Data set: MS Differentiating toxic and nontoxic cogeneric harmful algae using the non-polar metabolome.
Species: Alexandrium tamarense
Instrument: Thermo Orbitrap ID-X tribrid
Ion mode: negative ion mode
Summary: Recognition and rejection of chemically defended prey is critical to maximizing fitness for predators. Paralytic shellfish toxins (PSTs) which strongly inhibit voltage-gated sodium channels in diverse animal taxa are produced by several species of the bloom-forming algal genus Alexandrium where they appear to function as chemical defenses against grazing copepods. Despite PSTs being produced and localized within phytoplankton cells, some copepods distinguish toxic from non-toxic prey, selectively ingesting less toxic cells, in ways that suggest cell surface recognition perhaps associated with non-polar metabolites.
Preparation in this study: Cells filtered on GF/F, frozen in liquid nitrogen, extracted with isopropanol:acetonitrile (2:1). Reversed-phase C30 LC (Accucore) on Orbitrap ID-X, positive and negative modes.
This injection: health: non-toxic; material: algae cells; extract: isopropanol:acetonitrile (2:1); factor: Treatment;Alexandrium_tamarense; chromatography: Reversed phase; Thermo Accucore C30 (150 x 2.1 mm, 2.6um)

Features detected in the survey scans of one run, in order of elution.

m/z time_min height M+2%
323.013 3.09 1.1e5 -
283.265 3.09 1.0e5 -
192.989 3.09 1.0e5 -
1136.634 3.09 1.0e5 -
502.355 3.09 9.4e4 -
1448.087 3.09 8.8e4 -
276.992 3.09 8.0e4 -
833.480 3.10 4.6e5 -
682.526 3.10 4.6e5 -
858.501 3.10 4.5e5 32
760.454 3.10 2.6e5 -
795.506 3.10 1.4e5 -
173.436 3.10 1.4e5 -
792.473 3.10 1.1e5 -
1612.007 3.10 1.1e5 -
944.572 3.10 1.0e5 -
213.015 3.10 9.5e4 -
953.493 3.10 8.6e4 -
1614.013 3.10 8.4e4 -
1707.013 3.10 8.2e4 -
979.544 3.10 7.7e4 -
788.486 3.11 4.7e5 -
896.517 3.11 2.9e5 -
669.404 3.11 1.6e5 -
259.002 3.11 1.3e5 -
337.029 3.11 7.8e4 -
1673.099 3.12 4.7e5 55
897.643 3.12 1.8e5 -
1045.591 3.12 1.7e5 -
987.534 3.12 1.5e5 -
1593.019 3.12 1.2e5 -
579.442 3.12 9.6e4 -
744.460 3.12 9.3e4 -
1466.974 3.12 9.2e4 -
867.508 3.12 9.1e4 -
776.486 3.12 8.8e4 -
830.498 3.12 7.9e4 -
973.512 3.13 1.1e5 -
941.505 3.13 1.1e5 -
991.502 3.13 1.0e5 -
834.606 3.13 8.3e4 -
583.038 3.13 7.7e4 -
633.035 3.13 7.6e4 -
834.484 3.14 3.8e5 -
1663.093 3.14 2.4e5 50
670.407 3.14 9.2e4 -
921.499 3.14 9.1e4 -
1016.551 3.14 8.8e4 -
768.527 3.15 4.0e5 -
763.389 3.15 2.6e5 -
1253.773 3.15 2.1e5 33
1609.996 3.15 1.5e5 -
829.511 3.15 1.1e5 -
878.517 3.15 9.0e4 -
811.500 3.15 8.5e4 -
934.566 3.15 8.4e4 -
711.027 3.15 8.0e4 -
674.472 3.15 7.7e4 -
435.007 3.15 7.7e4 -
368.998 3.15 7.4e4 -
1559.980 3.16 4.6e5 49
615.463 3.16 3.5e5 -
1055.595 3.16 2.4e5 -
969.524 3.16 2.3e5 -
741.472 3.16 1.6e5 -
1595.056 3.16 1.4e5 -
497.025 3.16 7.5e4 -
789.495 3.17 3.4e5 -
409.311 3.17 3.4e5 -
985.519 3.17 2.2e5 -
1131.667 3.17 2.2e5 -
728.459 3.17 1.9e5 -
1253.825 3.17 1.8e5 -
769.464 3.17 1.7e5 -
680.510 3.17 1.6e5 -
696.542 3.17 1.4e5 -
541.370 3.17 1.4e5 -
639.382 3.17 1.3e5 -
881.470 3.17 9.4e4 -
427.391 3.17 7.7e4 -
767.480 3.17 7.4e4 -
631.040 3.17 7.4e4 -
831.455 3.18 4.9e5 -
692.421 3.18 3.1e5 -
879.503 3.18 3.1e5 13
1527.943 3.18 2.5e5 51
619.436 3.18 2.3e5 -
950.529 3.18 2.2e5 25
885.537 3.18 1.7e5 -
1082.547 3.18 1.6e5 -
673.468 3.18 1.6e5 -
173.435 3.18 1.5e5 -
293.176 3.18 1.4e5 -
345.104 3.18 1.2e5 -
669.452 3.19 4.6e5 -
839.564 3.19 4.4e5 -
807.483 3.19 3.9e5 26
887.532 3.19 3.8e5 18
666.495 3.19 2.3e5 -
1143.633 3.19 1.8e5 -
1590.025 3.19 1.8e5 -
231.932 3.19 1.2e5 -
790.486 3.19 1.2e5 -
711.505 3.19 1.1e5 -
665.463 3.19 8.7e4 -
515.016 3.19 7.6e4 -
1635.065 3.20 5.1e5 48
877.216 3.20 4.4e5 49
485.433 3.20 9.9e4 -
308.998 3.20 9.8e4 -
1521.009 3.20 9.6e4 -
239.060 3.20 9.2e4 -
300.992 3.20 7.8e4 -
1043.602 3.21 4.6e5 22
908.574 3.21 8.5e4 -
1065.271 3.22 1.8e5 -
856.574 3.22 8.3e4 -
788.486 3.23 2.1e5 -
832.512 3.23 1.5e5 -
856.564 3.23 9.0e4 -
1709.114 3.23 8.4e4 -
906.567 3.24 4.9e5 36
869.612 3.24 9.7e4 -
721.469 3.24 8.4e4 -
1858.187 3.24 7.8e4 -
908.747 3.24 7.8e4 -
857.565 3.25 1.1e5 -
818.496 3.26 1.7e5 -
609.427 3.27 9.1e4 -
791.488 3.28 1.7e5 -
757.529 3.28 1.1e5 -
772.491 3.28 1.1e5 -
756.542 3.29 2.0e5 -
809.963 3.29 9.0e4 -
823.245 3.29 8.6e4 -
756.531 3.29 8.5e4 -
756.524 3.29 7.9e4 -
1639.093 3.30 1.5e5 70
790.548 3.31 1.4e5 -
718.511 3.32 3.8e5 12
1422.993 3.32 3.1e5 54
808.532 3.32 1.7e5 -
1656.118 3.32 1.4e5 -
779.487 3.32 1.2e5 -
433.012 3.32 8.7e4 -
651.426 3.32 1.1e5 -
975.533 3.32 9.8e4 -
650.500 3.32 9.7e4 -
757.532 3.32 8.5e4 -
789.483 3.33 2.6e5 -
549.433 3.33 1.5e5 -
760.558 3.33 1.3e5 -
419.032 3.33 1.0e5 -
680.511 3.34 5.0e5 -
646.490 3.34 4.9e5 -
695.433 3.34 2.7e5 -
735.500 3.34 1.4e5 -
860.590 3.34 9.9e4 -
551.034 3.34 8.7e4 -
1539.061 3.34 7.9e4 -
483.009 3.34 7.6e4 -
835.483 3.35 1.5e5 -
1030.566 3.35 1.2e5 -
625.422 3.35 1.0e5 -
487.020 3.35 9.9e4 -
473.005 3.35 8.2e4 -
952.539 3.35 7.6e4 -
985.519 3.36 1.7e5 -
955.564 3.37 3.5e5 14
1559.066 3.37 2.8e5 56
890.600 3.37 1.2e5 -
670.482 3.37 7.9e4 -
870.595 3.37 7.5e4 -
667.479 3.38 2.3e5 -
1095.633 3.38 2.3e5 -
880.595 3.38 1.7e5 -
999.534 3.38 1.4e5 -
901.494 3.38 1.1e5 -
241.011 3.38 9.0e4 -
268.986 3.38 8.7e4 -
387.026 3.38 8.4e4 -
515.426 3.38 8.3e4 -
588.430 3.39 4.6e5 -
981.580 3.39 3.1e5 21
823.477 3.39 2.0e5 -
1001.514 3.39 2.0e5 17
569.421 3.39 1.7e5 -
923.475 3.39 1.3e5 -
835.498 3.39 9.4e4 -
231.932 3.40 1.9e5 -
887.426 3.40 1.5e5 -
1597.990 3.40 1.5e5 50
800.486 3.40 1.1e5 -
204.989 3.40 1.1e5 -
192.989 3.40 1.0e5 -
332.998 3.40 9.1e4 -
250.995 3.40 8.0e4 -
1019.614 3.40 7.9e4 -
305.023 3.40 7.6e4 -
458.397 3.41 2.7e5 -
